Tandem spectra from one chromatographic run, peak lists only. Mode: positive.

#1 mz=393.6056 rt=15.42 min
157.180 2
159.126 2
171.089 2
173.125 2
183.210 2
199.098 7
211.202 6
212.148 2
213.058 3
215.117 2
223.165 3
225.136 3
227.138 4
235.172 3
237.157 2
239.137 3
241.210 3
249.188 3
251.156 9
253.170 2
265.148 4
267.167 19
268.181 100
269.170 36
270.137 7
283.191 3
291.208 3
292.150 2
305.223 2
309.168 7
323.189 6
333.234 2
335.228 16
336.230 3
375.272 4
376.288 3

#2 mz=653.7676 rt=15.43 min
271.144 6
313.169 27
314.172 4
317.194 1
329.197 17
330.188 3
331.138 1
371.238 100
372.236 16
373.248 5
642.845 1
651.385 1
651.641 1

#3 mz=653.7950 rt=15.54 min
271.115 6
273.130 1
313.193 27
314.279 3
315.283 1
317.162 2
329.179 17
330.086 2
331.181 2
357.204 2
371.243 100
372.233 23
373.180 4
400.191 1
429.115 1
447.523 1
505.397 1
552.528 1
596.385 1
633.741 1
634.965 2
635.336 1
637.335 1
643.803 2

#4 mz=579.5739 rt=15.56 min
237.077 10
239.104 6
243.928 3
255.103 6
279.142 3
282.238 3
295.147 3
297.139 64
298.107 9
305.221 7
325.192 3
327.169 3
333.272 3
343.085 4
375.143 12
444.800 4
461.338 18
462.392 5
463.250 3
467.386 13
469.056 4
476.490 4
477.332 5
515.022 3
519.370 100
520.384 38
521.401 9
532.743 3
533.252 5
534.213 4
535.484 6
537.335 5
560.353 6
561.210 6
561.464 4
562.153 3

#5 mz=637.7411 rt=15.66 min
237.169 5
253.139 3
255.199 1
295.122 9
296.176 2
297.139 10
298.069 1
304.189 1
313.147 3
315.048 1
355.174 62
356.204 11
357.229 2
411.276 2
479.355 1
519.407 15
520.366 6
521.352 1
535.394 3
577.402 100
578.367 38
579.369 9
580.452 2
594.397 1
599.376 1

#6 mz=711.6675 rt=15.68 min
213.075 1
255.075 1
313.194 3
329.164 7
371.215 26
372.196 7
387.195 11
388.172 5
429.251 100
430.258 27
431.200 4
664.413 2
665.312 3
709.516 5

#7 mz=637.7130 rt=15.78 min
237.199 2
238.100 1
253.131 4
255.154 2
295.148 8
295.257 1
296.183 1
297.150 14
298.196 2
313.159 4
314.136 2
339.199 1
355.188 61
356.173 7
404.320 1
465.178 1
477.427 2
482.252 1
519.450 16
520.374 5
521.389 2
535.290 2
536.411 1
577.387 100
578.370 37
579.304 13
580.318 1
592.436 1
599.289 2
600.393 2
601.381 1
618.355 1
619.423 2
621.142 1
635.526 2

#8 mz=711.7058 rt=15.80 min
313.263 2
329.150 8
330.096 1
334.961 1
371.207 31
372.219 7
387.233 17
388.270 6
429.261 100
430.246 25
431.337 4
433.259 1
548.568 1
664.298 6
664.445 1
665.438 1
709.437 8

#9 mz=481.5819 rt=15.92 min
177.084 7
180.165 4
217.229 7
226.881 10
227.195 7
239.096 15
240.186 9
242.058 5
251.180 7
258.997 5
265.040 4
283.129 50
284.068 8
325.228 22
339.010 8
341.186 11
343.010 8
353.245 5
355.167 100
356.192 39
365.252 6
385.047 7
395.281 7
396.906 7
409.199 5
417.165 4
435.026 8
437.532 12
439.200 8
457.789 5
461.073 4
462.357 7
463.030 5
463.271 11
464.308 11
465.161 36

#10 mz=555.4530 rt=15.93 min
237.165 3
273.162 3
371.234 1
461.351 17
462.345 4
463.342 2
519.393 100
520.369 26
521.422 4
553.393 2

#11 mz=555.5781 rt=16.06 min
237.194 3
273.101 3
275.057 1
323.274 2
327.133 2
371.222 3
461.362 19
462.371 6
463.314 1
519.359 100
520.383 27
521.367 6
539.268 1

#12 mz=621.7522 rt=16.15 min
208.995 13
255.089 27
267.209 11
301.202 14
313.130 57
314.084 13
321.220 11
325.366 10
327.225 20
339.303 14
353.298 20
363.366 14
367.286 100
383.022 12
385.428 17
402.459 14
429.709 26
433.208 13
438.178 14
449.365 11
454.727 15
488.772 16
489.428 11
518.345 11
521.397 11
522.366 14
547.314 28
556.960 10
563.252 23
563.431 22
575.247 28
602.368 12
602.541 12
603.262 32
604.492 28
605.391 25

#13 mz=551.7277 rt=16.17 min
228.147 10
237.189 50
239.116 9
253.090 10
271.022 11
295.138 72
296.121 11
297.148 14
298.271 54
305.233 10
319.116 11
323.246 47
324.245 11
331.116 12
335.011 15
344.176 17
351.084 14
360.397 13
389.286 13
399.084 17
425.218 32
426.055 18
440.741 10
458.208 12
466.131 14
467.125 16
467.261 10
502.210 15
509.386 100
510.389 33
515.397 9
528.459 22
533.201 36
535.523 13
549.369 10
549.502 10

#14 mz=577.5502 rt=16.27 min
207.178 1
211.056 1
237.175 15
238.024 1
253.088 9
255.271 2
265.039 3
266.301 2
295.190 62
296.204 4
301.272 2
317.260 1
320.230 5
321.223 2
323.281 2
339.090 1
351.303 2
406.201 1
407.678 2
447.346 1
497.314 2
502.397 2
505.265 1
506.358 1
516.117 1
517.959 2
533.167 3
535.368 100
536.403 31
537.438 7
542.303 1
548.406 3
558.378 2
559.221 7
560.167 2
575.321 14

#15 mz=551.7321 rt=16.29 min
155.019 20
193.051 27
238.053 22
243.211 34
259.149 20
287.184 23
288.084 28
295.108 30
296.351 20
299.364 31
312.254 20
339.267 36
344.177 26
350.161 24
363.275 22
394.154 22
423.104 20
424.299 21
425.172 100
433.253 30
447.169 37
465.259 69
467.126 20
468.865 20
469.196 20
483.142 39
491.351 23
505.178 40
507.209 69
509.293 46
532.376 76
532.953 22
533.282 25
534.359 49
534.520 36
541.318 43

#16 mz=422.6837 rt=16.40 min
118.063 1
134.125 53
135.148 3
148.131 23
149.111 2
162.195 1
170.113 2
182.135 1
190.019 1
195.095 1
196.209 2
197.154 1
210.113 2
211.241 1
224.060 2
248.209 1
252.165 1
274.267 2
282.834 1
296.213 14
297.183 1
309.201 2
322.270 11
323.294 2
336.290 100
337.267 52
338.275 11
350.284 16
351.307 7
361.178 1
366.232 1
380.273 2
405.457 1

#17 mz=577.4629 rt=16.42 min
237.110 3
239.176 2
253.104 5
281.336 2
295.213 18
296.150 1
319.259 2
339.306 3
350.659 2
361.188 2
395.309 1
401.196 2
451.421 2
463.424 3
471.240 1
489.034 2
503.835 1
515.159 3
515.991 3
529.273 2
531.239 2
533.130 2
535.337 26
536.361 8
537.378 5
557.140 1
558.336 1
558.745 2
559.330 6
560.394 6
561.373 2
563.796 2
565.810 2
571.867 3
574.520 2
575.334 100

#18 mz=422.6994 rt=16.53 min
120.136 1
134.140 23
135.138 3
148.112 18
162.141 2
163.203 1
170.127 1
176.166 2
195.076 1
210.171 1
224.171 1
296.233 8
322.238 9
323.186 3
336.256 100
337.263 45
338.278 11
350.281 9
351.200 4
351.371 2
352.313 1
364.275 2
365.268 2
378.375 2

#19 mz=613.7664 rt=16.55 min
253.038 1
295.224 2
324.169 1
331.140 2
333.175 3
415.238 4
435.204 1
487.280 1
519.411 25
520.447 8
521.375 2
569.400 1
577.411 100
578.380 32
579.446 5
596.320 1
598.446 1

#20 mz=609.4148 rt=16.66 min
210.924 4
227.091 3
268.984 3
284.957 3
291.178 3
293.209 3
311.085 3
323.095 4
324.310 4
341.217 3
353.169 12
355.036 13
367.202 11
385.287 3
428.239 3
470.334 3
486.303 3
520.303 3
521.272 3
525.461 3
526.272 6
551.597 4
555.022 3
562.244 3
563.085 4
563.487 4
567.428 16
568.396 6
569.147 3
573.480 7
586.330 2
589.211 2
589.546 2
591.403 3
592.256 4
607.465 100

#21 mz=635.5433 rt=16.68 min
243.053 2
253.079 2
269.111 5
295.180 18
297.234 3
300.241 1
311.138 19
312.213 6
313.152 2
339.302 2
353.187 53
354.172 10
431.170 1
463.293 7
476.354 3
503.254 2
520.305 2
523.366 2
525.242 1
546.462 2
567.254 2
571.148 2
573.364 2
591.215 2
593.401 100
594.399 31
595.279 4
599.216 2
601.424 16
616.215 2
617.250 3
617.547 2
618.390 3
620.410 2
633.366 19
633.697 4

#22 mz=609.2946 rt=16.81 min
172.084 3
227.273 4
267.076 3
271.119 3
280.162 4
284.921 4
309.128 4
341.351 5
353.335 3
355.049 21
356.077 4
381.215 3
411.310 11
429.272 3
439.332 4
443.368 3
467.322 3
475.273 2
519.391 6
535.198 4
547.318 10
547.536 4
548.423 2
551.202 2
562.363 4
563.155 5
563.332 4
573.370 2
590.847 3
591.835 3
593.358 2
603.346 4
604.443 4
605.374 25
606.315 8
607.424 100

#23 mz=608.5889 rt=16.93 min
174.085 11
255.039 14
297.084 11
321.179 22
323.217 14
339.159 13
350.959 11
353.099 11
355.050 100
391.246 14
392.304 12
435.245 16
439.743 12
440.723 11
451.234 14
463.214 15
468.114 12
492.960 12
496.416 16
518.741 11
519.467 50
547.323 80
549.317 12
551.321 14
561.467 20
563.030 12
563.274 19
570.272 11
571.529 22
578.119 17
583.990 13
589.471 14
590.288 24
590.913 12
591.307 20
606.393 15

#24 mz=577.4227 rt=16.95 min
185.106 5
239.120 6
255.090 2
263.241 1
284.959 1
293.178 1
297.232 23
314.340 1
319.129 3
321.109 1
324.081 2
335.134 1
339.267 2
374.288 1
383.039 1
385.183 1
394.098 2
401.156 2
402.212 1
405.148 2
420.241 1
445.454 1
446.241 2
462.459 2
463.241 1
490.718 1
510.428 2
517.375 2
521.366 1
531.330 2
557.196 3
558.232 1
558.488 5
559.212 2
560.213 2
575.336 100

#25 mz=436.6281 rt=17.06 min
134.154 58
135.181 2
148.117 25
195.090 11
284.084 3
296.263 4
297.243 3
310.255 9
311.207 2
319.272 2
322.201 7
322.351 2
323.334 5
330.026 3
336.249 64
337.243 32
338.253 10
350.257 100
351.297 38
352.196 10
363.115 2
364.326 18
365.183 9
366.417 2
368.842 2
369.732 3
373.148 4
378.211 3
391.119 10
392.138 6
402.229 2
402.433 2
405.397 2
406.267 2
419.123 2
421.264 7

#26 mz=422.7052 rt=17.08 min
134.131 13
148.106 11
162.120 3
177.098 3
195.065 25
196.118 5
239.156 4
240.149 3
255.885 2
275.817 3
281.162 3
286.084 2
296.221 10
308.072 3
312.116 3
321.099 3
322.251 10
336.231 100
337.241 21
338.203 5
350.248 3
351.380 9
353.259 4
361.169 4
365.303 2
375.265 2
376.212 5
376.798 8
377.177 20
378.201 8
382.339 3
400.829 2
403.261 6
404.289 3
404.880 2
405.865 2

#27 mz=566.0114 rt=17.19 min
215.990 18
228.991 14
280.170 31
284.217 19
285.166 29
292.116 16
323.217 35
327.390 14
328.340 16
339.180 16
395.147 27
396.803 35
398.084 15
408.085 14
409.334 20
410.397 15
424.428 18
430.812 43
435.505 23
438.316 16
449.179 28
464.970 16
479.360 23
482.539 16
499.450 34
519.299 17
520.240 18
525.959 18
533.431 14
546.456 88
547.259 86
548.367 100
548.764 26
549.285 32
558.991 15
564.486 54

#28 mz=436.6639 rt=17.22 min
134.130 22
148.093 16
149.103 2
162.168 4
163.141 2
166.928 3
195.122 14
196.110 2
239.093 3
251.188 2
279.129 3
293.239 2
296.369 2
310.223 4
322.311 8
323.213 4
329.199 2
336.267 66
337.299 19
338.271 6
350.259 100
351.268 46
352.343 9
352.779 2
354.272 3
364.252 7
365.340 11
366.311 3
368.734 2
369.695 4
389.167 2
390.028 2
391.130 14
392.251 3
393.265 3
419.105 2

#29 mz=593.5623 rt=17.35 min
271.043 23
275.123 22
324.316 29
331.000 14
337.199 13
339.298 15
340.364 13
341.291 24
347.192 18
363.106 28
367.261 45
371.991 19
373.053 15
387.193 53
389.160 14
425.763 26
437.265 52
438.185 17
447.117 14
469.177 28
475.872 15
477.397 13
509.199 44
517.522 23
523.361 14
524.639 15
526.685 13
546.152 14
547.517 39
548.294 16
562.399 16
574.453 16
575.401 15
576.451 100
577.427 32
591.473 39

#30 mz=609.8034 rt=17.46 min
185.149 21
264.228 19
268.968 21
310.311 15
313.201 35
339.316 22
350.050 16
355.004 100
356.032 24
398.337 14
409.283 27
438.085 16
523.296 23
524.691 23
553.290 24
561.809 22
563.243 29
563.465 14
564.654 24
565.602 32
567.909 29
581.678 13
585.916 16
586.292 16
587.563 14
588.716 34
589.707 14
590.499 36
590.896 21
591.374 17
592.053 15
593.072 25
593.425 15
594.537 17
595.098 18
598.860 19

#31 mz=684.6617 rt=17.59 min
266.897 1
268.978 3
270.890 1
272.922 1
284.988 2
298.983 1
324.967 3
325.925 1
340.273 1
342.959 1
355.037 18
356.103 5
357.071 5
358.964 5
359.439 3
359.922 5
360.322 3
360.809 3
363.762 1
373.658 1
377.210 1
393.480 2
393.829 2
428.267 1
428.518 1
429.044 100
430.034 30
431.011 20
444.953 2
539.336 1
662.578 1
666.431 1
667.304 2
682.589 2

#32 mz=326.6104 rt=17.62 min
109.147 6
184.185 4
186.215 100
202.928 12
221.236 4
239.233 5
240.905 5
245.022 4
256.803 5
265.260 6
280.772 4
301.790 4
302.787 11
303.271 9
303.744 12
305.272 6
306.165 5
319.961 5

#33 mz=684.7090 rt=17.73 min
268.984 4
270.939 2
284.995 3
324.963 3
325.981 1
355.047 19
356.053 6
357.015 3
358.926 4
360.077 2
361.065 2
362.229 1
374.276 1
375.214 2
376.349 2
393.338 2
395.697 2
428.370 3
429.035 100
430.046 36
431.016 23
459.193 2
638.514 2
640.254 2
641.809 2
648.606 2
662.322 1
663.596 3
664.737 2
666.576 4
666.790 3
667.333 2
667.625 2
668.760 1
675.196 1
677.110 2

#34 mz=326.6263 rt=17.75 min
102.991 4
186.232 100
200.053 5
214.147 6
241.156 7
265.229 6
266.991 3
278.053 4
290.332 5
294.272 4
297.940 4
302.822 17
303.805 9
305.974 7
307.245 6
308.020 4
309.025 3
315.178 5

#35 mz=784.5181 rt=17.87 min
319.135 30
329.180 45
425.237 34
429.303 35
485.242 32
485.733 56
501.424 33
563.085 38
597.254 36
599.474 100
600.385 72
667.115 30
684.522 36
685.335 34
725.334 33
736.153 40
736.670 76
738.338 44
738.573 61
739.533 33
754.750 31
757.556 39
758.403 46
760.336 51
761.922 36
764.253 83
764.605 64
765.397 70
765.562 39
766.001 44
766.499 47
766.716 30
768.868 36
773.584 31
781.533 65
782.515 32

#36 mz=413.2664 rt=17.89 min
135.121 12
141.959 17
145.172 16
177.083 14
217.066 17
220.941 14
227.122 14
243.272 11
255.126 36
260.303 12
301.074 31
311.365 15
314.891 11
326.053 19
330.209 14
353.147 15
365.844 12
366.101 20
367.209 16
369.064 14
369.342 14
371.024 11
376.705 14
383.795 11
384.027 15
385.805 27
389.354 11
390.052 15
390.709 26
392.213 15
393.867 15
394.291 19
395.000 13
395.276 100
396.481 29
407.724 14

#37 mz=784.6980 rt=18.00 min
411.319 42
459.303 46
468.225 37
497.366 79
501.245 36
547.334 47
575.178 34
629.648 43
676.486 41
684.741 61
685.423 37
706.901 30
717.272 35
723.008 44
724.553 32
736.346 71
736.845 39
737.355 37
738.533 100
739.354 83
751.709 50
752.678 44
755.022 49
760.431 37
761.493 34
761.746 39
762.330 34
764.805 32
765.134 33
765.590 66
766.023 39
766.501 78
775.212 42
775.648 35
782.048 43
782.616 56

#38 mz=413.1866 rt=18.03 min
170.897 30
187.146 32
190.928 34
201.240 29
215.115 32
227.104 57
239.015 49
244.148 35
255.219 42
273.196 37
275.178 46
301.185 31
309.264 61
315.165 33
317.147 33
322.835 32
338.178 31
339.272 29
344.850 29
350.178 35
357.366 48
362.319 43
374.086 45
374.803 42
375.181 30
376.211 100
385.091 32
388.852 32
390.110 64
391.147 80
392.315 31
395.429 62
402.778 34
403.241 33
405.897 43
406.929 30

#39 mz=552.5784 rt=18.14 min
359.912 21
361.878 100
362.910 16
455.233 16
471.711 11
472.326 8
472.760 12
473.070 6
473.290 10
474.243 9
474.802 8
475.918 7
489.698 8
490.121 7
490.511 13
491.066 20
491.328 19
491.661 15
491.981 22
492.309 13
492.758 9
492.994 12
493.315 10
493.693 20
494.863 14
495.211 7
496.367 11
497.075 9
498.268 9
509.411 12
522.980 10
523.266 15
523.764 26
525.800 7
529.737 9
534.109 8

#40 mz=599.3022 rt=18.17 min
374.959 33
424.273 53
445.678 40
491.803 34
492.707 50
499.869 30
500.198 60
500.882 100
502.915 48
523.578 41
529.453 44
538.631 40
539.736 32
548.054 29
551.763 35
552.390 31
552.616 33
553.568 31
553.898 46
555.131 40
556.572 40
557.625 35
557.893 41
562.552 39
569.830 29
576.664 64
576.983 34
577.853 53
579.318 29
579.944 33
580.509 36
581.537 65
585.398 38
589.116 34
592.813 49
594.616 36

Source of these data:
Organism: Fungi
Instrument: amaZon X
Preparation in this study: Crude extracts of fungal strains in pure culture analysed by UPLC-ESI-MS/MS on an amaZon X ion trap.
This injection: material: crude extract of pure fungal culture; method: UPLC-ESI-MS/MS, amaZon X; setting: root endosphere isolate
Title: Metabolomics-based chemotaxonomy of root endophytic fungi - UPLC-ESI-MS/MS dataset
